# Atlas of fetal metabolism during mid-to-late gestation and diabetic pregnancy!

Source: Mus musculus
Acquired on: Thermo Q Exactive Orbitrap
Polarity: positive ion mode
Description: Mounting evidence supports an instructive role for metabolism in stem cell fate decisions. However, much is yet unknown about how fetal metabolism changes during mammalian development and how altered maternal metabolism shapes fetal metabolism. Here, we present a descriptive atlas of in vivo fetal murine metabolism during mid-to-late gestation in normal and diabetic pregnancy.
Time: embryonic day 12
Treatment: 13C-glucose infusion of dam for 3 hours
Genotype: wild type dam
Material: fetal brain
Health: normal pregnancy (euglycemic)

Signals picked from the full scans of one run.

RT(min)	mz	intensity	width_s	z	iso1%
17.49	356.0039	7.1e3	233	-	-
17.49	161.9980	6.1e3	236	-	-
17.49	340.0270	5.9e3	229	-	-
17.49	250.1789	5.6e3	41	-	-
17.49	536.8604	5.5e3	117	-	-
17.49	284.2932	4.6e3	24	-	-
17.49	258.9274	4.3e3	28	-	-
17.49	150.0260	4.2e3	65	-	-
17.49	139.0748	4.2e3	34	-	-
17.49	255.2307	4.1e3	24	-	-
17.55	212.1292	5.2e4	38	-	-
17.55	384.9032	1.0e4	103	-	-
17.55	222.9452	7.1e3	176	-	-
17.55	123.0067	4.8e3	17	-	-
17.55	288.2517	4.5e3	45	-	-
17.61	278.9265	6.9e3	52	-	-
17.61	122.9695	5.9e3	215	-	-
17.66	120.9719	4.5e4	298	-	-
17.66	296.9245	3.5e4	138	-	-
17.66	203.9548	3.2e4	288	-	-
17.66	212.1344	1.7e4	28	-	-
17.66	422.8626	1.4e4	89	-	-
17.66	178.9678	1.0e4	131	-	-
17.66	157.0852	7.6e3	329	-	-
17.66	215.0753	7.3e3	291	-	-
17.66	78.9560	5.9e3	291	-	-
17.66	445.1625	5.4e3	93	-	-
17.66	134.0443	4.9e3	130	-	-
17.66	286.1996	4.8e3	35	-	-
17.72	212.0593	5.4e4	34	-	-
17.72	162.9283	3.6e4	211	-	-
17.72	212.1764	3.6e4	58	-	-
17.72	126.0522	2.0e4	89	-	-
17.72	218.8944	9.3e3	197	-	-
17.72	146.9249	5.6e3	31	-	-
17.72	185.1529	5.6e3	51	-	-
17.72	200.9499	5.5e3	38	-	-
17.72	240.9175	5.4e3	31	-	-
17.72	300.9089	5.1e3	24	-	-
17.78	212.1046	4.0e4	44	-	-
